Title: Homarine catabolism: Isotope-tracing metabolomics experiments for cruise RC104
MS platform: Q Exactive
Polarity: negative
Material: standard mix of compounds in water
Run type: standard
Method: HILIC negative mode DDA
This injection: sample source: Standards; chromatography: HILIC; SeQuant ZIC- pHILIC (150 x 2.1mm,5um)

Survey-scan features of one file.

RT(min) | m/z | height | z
9.61 | 216.076 | 1.1e4 | -
9.64 | 212.133 | 2.4e4 | -
9.64 | 78.966 | 1.3e4 | -
9.64 | 211.787 | 1.2e4 | -
9.66 | 159.067 | 4.2e4 | -
9.66 | 164.046 | 1.6e4 | -
9.66 | 96.910 | 1.6e4 | -
9.66 | 311.169 | 1.1e4 | -
9.68 | 227.546 | 6.5e4 | -
9.69 | 121.028 | 3.5e4 | -
9.69 | 144.056 | 2.6e4 | -
9.69 | 94.992 | 2.1e4 | -
9.69 | 154.946 | 1.7e4 | -
9.69 | 246.930 | 1.6e4 | -
9.69 | 212.875 | 1.4e4 | -
9.69 | 139.050 | 1.1e4 | -
9.69 | 115.006 | 1.1e4 | -
9.71 | 148.051 | 6.0e4 | -
9.71 | 175.009 | 5.5e4 | -
9.71 | 157.011 | 2.6e4 | -
9.71 | 146.071 | 2.2e4 | -
9.71 | 230.967 | 1.6e4 | -
9.71 | 146.035 | 1.5e4 | -
9.71 | 356.120 | 1.3e4 | -
9.71 | 196.991 | 1.2e4 | -
9.71 | 152.046 | 1.2e4 | -
9.71 | 77.968 | 1.2e4 | -
9.74 | 160.948 | 1.3e4 | -
9.75 | 131.035 | 6.2e4 | -
9.75 | 90.008 | 2.0e4 | -
9.75 | 214.989 | 1.7e4 | -
9.75 | 212.026 | 1.7e4 | -
9.75 | 258.944 | 1.5e4 | -
9.75 | 187.062 | 1.3e4 | -
9.75 | 94.913 | 1.1e4 | -
9.75 | 140.045 | 1.0e4 | -
9.77 | 136.862 | 1.2e4 | -
9.80 | 212.017 | 3.3e4 | -
9.80 | 94.963 | 1.6e4 | -
9.82 | 121.028 | 3.9e4 | -
9.82 | 89.013 | 1.1e4 | -
9.85 | 268.071 | 1.9e4 | -
9.85 | 132.019 | 1.2e4 | -
9.87 | 134.035 | 5.6e4 | -
9.87 | 132.867 | 3.6e4 | -
9.87 | 137.035 | 1.7e4 | -
9.87 | 157.997 | 1.4e4 | -
9.89 | 121.051 | 6.1e4 | -
9.89 | 171.067 | 5.7e4 | -
9.89 | 157.051 | 5.3e4 | -
9.89 | 122.035 | 4.0e4 | -
9.89 | 159.067 | 3.7e4 | -
9.89 | 162.066 | 3.3e4 | -
9.89 | 177.077 | 3.0e4 | -
9.89 | 212.133 | 2.7e4 | -
9.89 | 119.024 | 2.1e4 | -
9.89 | 161.082 | 2.1e4 | -
9.89 | 173.046 | 1.6e4 | -
9.89 | 114.901 | 1.5e4 | -
9.89 | 181.059 | 1.3e4 | -
9.91 | 473.282 | 1.3e4 | -
9.92 | 161.045 | 1.6e4 | -
9.92 | 178.814 | 1.4e4 | -
9.95 | 121.028 | 4.5e4 | -
9.95 | 105.988 | 2.9e4 | -
9.95 | 77.968 | 1.0e4 | -
9.97 | 423.162 | 3.7e4 | -
9.99 | 211.279 | 3.7e4 | -
9.99 | 240.034 | 2.2e4 | -
9.99 | 125.899 | 1.9e4 | -
9.99 | 134.865 | 1.2e4 | -
9.99 | 78.966 | 1.1e4 | -
10.01 | 304.104 | 4.9e4 | -
10.01 | 182.043 | 4.3e4 | -
10.01 | 216.018 | 1.2e4 | -
10.01 | 103.039 | 1.1e4 | -
10.01 | 284.075 | 1.1e4 | -
10.03 | 258.032 | 2.5e4 | -
10.03 | 202.072 | 2.2e4 | -
10.03 | 125.004 | 1.6e4 | -
10.03 | 119.034 | 1.1e4 | -
10.03 | 152.034 | 1.0e4 | -
10.06 | 548.177 | 5.8e4 | 1
10.06 | 107.043 | 5.6e4 | -
10.06 | 105.935 | 2.6e4 | -
10.06 | 345.097 | 2.5e4 | -
10.06 | 152.046 | 1.4e4 | -
10.06 | 195.125 | 1.2e4 | -
10.08 | 486.158 | 6.1e4 | 1
10.08 | 110.035 | 5.2e4 | -
10.08 | 111.055 | 5.2e4 | -
10.08 | 65.997 | 5.2e4 | -
10.08 | 138.066 | 4.8e4 | -
10.08 | 95.024 | 4.5e4 | -
10.08 | 97.039 | 4.5e4 | -
10.08 | 99.019 | 4.3e4 | -
10.08 | 108.019 | 3.5e4 | -
10.08 | 66.008 | 3.5e4 | -
10.08 | 74.023 | 3.0e4 | -
10.08 | 161.046 | 2.2e4 | -
